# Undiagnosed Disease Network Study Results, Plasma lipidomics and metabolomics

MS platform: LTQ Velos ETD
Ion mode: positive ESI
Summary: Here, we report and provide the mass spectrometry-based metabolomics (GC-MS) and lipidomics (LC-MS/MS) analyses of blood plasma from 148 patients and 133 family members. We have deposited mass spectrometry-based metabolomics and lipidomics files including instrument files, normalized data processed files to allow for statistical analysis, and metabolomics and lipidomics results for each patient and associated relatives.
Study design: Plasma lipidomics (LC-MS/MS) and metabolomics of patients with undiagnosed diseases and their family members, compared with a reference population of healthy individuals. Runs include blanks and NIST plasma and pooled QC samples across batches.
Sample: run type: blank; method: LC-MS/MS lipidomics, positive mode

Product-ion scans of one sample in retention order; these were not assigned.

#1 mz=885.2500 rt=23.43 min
vs (above 50% of base peak):
825.546 / 855.468
s (15-50%):
327.213 / 502.497 / 639.259 / 812.515 / 826.348 / 827.628 / 845.683 / 849.369 / 850.712 / 852.592 / 867.291
m (4-15%):
489.094 / 804.882 / 866.520 / 867.892 / 868.690

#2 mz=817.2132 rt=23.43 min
vs (above 50% of base peak):
798.580
s (15-50%):
799.575
m (4-15%):
123.141 / 215.837 / 254.940 / 298.302 / 412.308 / 468.281 / 530.191 / 633.321 / 739.516 / 769.297

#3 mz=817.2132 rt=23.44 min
vs (above 50% of base peak):
798.563 / 799.519
s (15-50%):
800.626
m (4-15%):
754.846 / 756.780 / 757.581 / 758.817 / 801.671

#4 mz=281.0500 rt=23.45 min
vs (above 50% of base peak):
207.045 / 263.242
s (15-50%):
205.252 / 206.235 / 235.210 / 245.116 / 267.083
m (4-15%):
147.018 / 151.058 / 192.901 / 197.133 / 220.971 / 223.265 / 239.939 / 244.041 / 252.988 / 258.102 / 265.060

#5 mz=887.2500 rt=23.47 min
vs (above 50% of base peak):
868.513 / 869.507
m (4-15%):
796.573 / 797.572 / 802.500 / 813.949 / 826.500 / 827.464 / 828.689 / 856.509 / 857.352 / 870.277

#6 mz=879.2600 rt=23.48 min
vs (above 50% of base peak):
860.491 / 861.509
s (15-50%):
367.209 / 563.110 / 715.096 / 747.124 / 789.603 / 816.966 / 818.467 / 819.515 / 821.466 / 837.035 / 842.972 / 843.632 / 850.687 / 851.829 / 862.404 / 870.196

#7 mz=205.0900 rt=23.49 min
vs (above 50% of base peak):
148.973 / 163.946
m (4-15%):
104.099 / 121.085 / 177.119 / 187.108

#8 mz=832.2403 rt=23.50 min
vs (above 50% of base peak):
355.070
s (15-50%):
149.045 / 221.085 / 225.043 / 239.095 / 281.051 / 285.010 / 299.062 / 341.018 / 359.029 / 415.037
m (4-15%):
147.066 / 207.032 / 266.999 / 326.966 / 344.977 / 400.985 / 429.089

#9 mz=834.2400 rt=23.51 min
vs (above 50% of base peak):
149.045 / 221.085 / 355.070 / 356.070 / 357.068
s (15-50%):
225.043 / 239.096 / 281.051 / 282.052 / 283.048 / 285.010 / 299.062 / 300.063 / 301.059 / 341.017 / 359.030 / 415.036 / 417.035

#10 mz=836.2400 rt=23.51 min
vs (above 50% of base peak):
221.084 / 356.070 / 357.067
s (15-50%):
149.045 / 222.085 / 223.080 / 281.051 / 282.051 / 283.048 / 287.007 / 299.063 / 300.064 / 301.060 / 343.015 / 355.069 / 358.069 / 359.065 / 417.035

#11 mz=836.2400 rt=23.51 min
vs (above 50% of base peak):
355.138 / 356.078 / 357.069
s (15-50%):
281.067 / 281.917 / 283.112 / 358.101 / 359.126 / 431.099
m (4-15%):
267.089 / 269.104 / 284.028 / 429.147 / 430.175 / 433.147 / 505.168 / 506.242 / 507.140

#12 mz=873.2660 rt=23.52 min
vs (above 50% of base peak):
812.842 / 814.015
s (15-50%):
379.085 / 497.373 / 599.602 / 711.664 / 756.661 / 757.669 / 771.618 / 794.401 / 811.553 / 814.844 / 826.637 / 836.917 / 838.476 / 839.550 / 855.951
m (4-15%):
854.716

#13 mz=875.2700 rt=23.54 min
vs (above 50% of base peak):
591.335 / 613.252
s (15-50%):
268.920 / 338.061 / 383.177 / 389.326 / 529.425 / 745.677 / 749.577 / 813.600 / 824.608 / 857.871
m (4-15%):
575.407 / 586.328 / 615.580 / 685.111 / 702.644 / 794.989

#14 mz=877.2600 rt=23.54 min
vs (above 50% of base peak):
817.351 / 859.501 / 860.789
s (15-50%):
493.090 / 508.361 / 589.352 / 669.714 / 703.601 / 771.552 / 787.594 / 789.389 / 792.280 / 819.409 / 841.762 / 848.562 / 852.693 / 858.625 / 861.534

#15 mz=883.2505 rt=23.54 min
vs (above 50% of base peak):
318.985 / 458.376 / 528.493 / 701.919 / 755.587 / 823.553
s (15-50%):
95.090 / 148.104 / 159.924 / 237.224 / 325.343 / 395.070 / 463.070 / 480.016 / 482.988 / 491.536 / 626.891 / 660.437

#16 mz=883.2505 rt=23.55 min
vs (above 50% of base peak):
823.550 / 864.746 / 865.570
s (15-50%):
795.829 / 824.521 / 847.914 / 853.552
m (4-15%):
711.559 / 755.592 / 769.752 / 782.737 / 793.429 / 822.600 / 825.681 / 841.795 / 846.944 / 862.378 / 866.568

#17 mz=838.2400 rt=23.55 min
vs (above 50% of base peak):
149.045 / 283.048 / 357.068 / 358.068 / 359.065
s (15-50%):
151.042 / 221.084 / 222.085 / 223.081 / 281.051 / 282.052 / 287.007 / 301.060 / 343.015 / 355.071 / 356.071 / 417.034 / 419.033

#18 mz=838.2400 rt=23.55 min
vs (above 50% of base peak):
357.059 / 358.090 / 359.051 / 791.486
s (15-50%):
283.080 / 355.103 / 356.059 / 360.067 / 433.021 / 507.104 / 761.573 / 820.855
m (4-15%):
268.996 / 270.006 / 281.171 / 284.117 / 285.039 / 361.090

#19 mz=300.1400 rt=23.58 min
vs (above 50% of base peak):
282.276 / 283.144
s (15-50%):
114.121 / 139.999 / 239.901
m (4-15%):
111.115 / 125.088 / 140.972 / 186.012 / 195.002 / 237.123 / 256.190 / 263.984 / 265.054

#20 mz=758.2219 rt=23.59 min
vs (above 50% of base peak):
149.045 / 221.085 / 281.051 / 299.062 / 341.018 / 359.029 / 415.037
s (15-50%):
147.066 / 225.043 / 239.095 / 285.010 / 344.976 / 355.070
m (4-15%):
167.056 / 207.032 / 326.966 / 429.089 / 475.003

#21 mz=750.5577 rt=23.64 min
vs (above 50% of base peak):
732.525
s (15-50%):
663.464 / 709.451 / 715.557 / 731.707 / 733.400
m (4-15%):
279.055 / 439.058 / 548.379 / 607.409 / 608.265 / 614.714 / 618.523 / 689.808 / 690.660 / 714.501 / 722.748 / 741.743

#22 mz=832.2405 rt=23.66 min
vs (above 50% of base peak):
355.070
s (15-50%):
149.045 / 221.085 / 225.043 / 239.095 / 281.051 / 285.010 / 299.062 / 341.018 / 359.029 / 415.037
m (4-15%):
147.066 / 207.033 / 266.999 / 326.966 / 344.977 / 400.985 / 429.089

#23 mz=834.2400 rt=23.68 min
vs (above 50% of base peak):
149.045 / 221.084 / 281.051 / 355.070 / 356.071 / 357.068
s (15-50%):
222.085 / 223.081 / 225.044 / 239.095 / 282.052 / 283.049 / 285.010 / 299.062 / 301.060 / 341.017 / 359.030 / 417.037

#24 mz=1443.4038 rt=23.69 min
vs (above 50% of base peak):
1409.136
s (15-50%):
355.029 / 429.063 / 1407.965
m (4-15%):
340.986 / 342.110 / 343.027 / 357.023 / 430.226 / 431.061 / 503.073 / 504.130 / 1330.346 / 1393.154 / 1426.007

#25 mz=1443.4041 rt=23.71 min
vs (above 50% of base peak):
1408.002
s (15-50%):
340.976 / 355.071 / 429.026 / 430.062 / 1406.782
m (4-15%):
296.210 / 324.915 / 327.165 / 356.307 / 445.086 / 503.027 / 504.086 / 519.948 / 742.042 / 1385.883 / 1408.723 / 1433.650

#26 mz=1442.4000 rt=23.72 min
vs (above 50% of base peak):
1406.534 / 1407.214
s (15-50%):
340.919 / 355.007 / 429.116 / 503.083 / 1391.004
m (4-15%):
324.963 / 327.010 / 344.844 / 428.415 / 798.858 / 1095.076 / 1188.479 / 1330.627 / 1405.490 / 1423.510 / 1424.362

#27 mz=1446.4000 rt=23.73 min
vs (above 50% of base peak):
1410.834 / 1411.502
s (15-50%):
326.932 / 355.037 / 356.385 / 358.110 / 430.164 / 431.199 / 433.125 / 578.153 / 950.183 / 961.083 / 991.356 / 1247.208 / 1412.805 / 1428.110
m (4-15%):
920.142 / 1170.988

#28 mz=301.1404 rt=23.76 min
vs (above 50% of base peak):
240.234 / 283.046
s (15-50%):
159.158 / 167.030 / 174.036 / 179.092 / 189.013 / 195.085 / 214.005 / 240.881 / 247.093 / 255.148 / 259.288 / 259.957
m (4-15%):
79.017 / 200.844 / 263.061 / 283.902

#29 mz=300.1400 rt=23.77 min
vs (above 50% of base peak):
282.129 / 283.215
s (15-50%):
168.071 / 257.138 / 259.089
m (4-15%):
109.073 / 130.162 / 239.964 / 256.183 / 263.943

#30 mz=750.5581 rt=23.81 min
vs (above 50% of base peak):
709.413 / 715.604 / 732.573
s (15-50%):
663.523 / 690.541 / 692.504 / 731.901 / 733.595
m (4-15%):
581.209 / 582.368 / 614.274 / 652.560 / 687.615 / 689.692 / 691.524 / 714.553 / 719.774 / 723.567
